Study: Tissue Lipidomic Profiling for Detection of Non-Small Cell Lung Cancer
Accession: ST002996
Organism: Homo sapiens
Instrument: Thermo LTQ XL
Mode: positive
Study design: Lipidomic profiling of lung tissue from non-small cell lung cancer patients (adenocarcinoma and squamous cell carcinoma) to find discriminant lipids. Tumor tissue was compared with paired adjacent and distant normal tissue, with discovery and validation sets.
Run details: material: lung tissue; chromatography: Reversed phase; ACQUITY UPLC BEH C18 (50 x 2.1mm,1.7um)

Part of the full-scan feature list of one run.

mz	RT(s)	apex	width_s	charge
388.288	110	3.9e6	17	1
536.407	110	3.2e6	11	1
888.558	110	2.7e6	30	1
608.429	110	2.3e6	17	-
1012.192	110	2.0e6	5	-
712.489	110	1.9e6	7	-
527.317	110	1.3e6	28	-
897.590	110	1.1e6	7	-
941.615	110	1.1e6	6	-
724.492	110	9.9e5	15	-
569.403	110	9.7e5	7	-
192.102	110	8.0e5	16	-
931.650	111	7.0e6	9	1
469.408	111	5.0e6	23	-
615.582	111	3.2e6	13	1
690.472	111	2.9e6	13	1
989.680	111	2.7e6	11	2
876.661	111	2.6e6	11	1
665.795	111	2.3e6	14	3
788.507	111	2.1e6	41	1
317.284	111	1.9e6	13	-
568.426	111	1.5e6	10	-
610.503	111	1.2e6	9	-
654.412	111	1.1e6	13	-
453.325	111	9.6e5	20	-
354.409	111	9.6e5	7	-
688.369	113	7.2e6	13	1
703.537	113	6.4e6	15	1
564.366	113	3.4e6	17	1
651.120	113	2.4e6	13	3
554.345	113	2.4e6	15	-
680.806	113	1.9e6	15	3
419.352	113	1.8e6	7	-
582.381	113	1.5e6	11	-
850.518	113	1.0e6	11	-
815.524	113	7.9e5	7	-
854.553	114	7.2e6	38	1
945.651	114	4.1e6	11	2
967.665	114	2.7e6	11	2
492.344	114	2.7e6	11	1
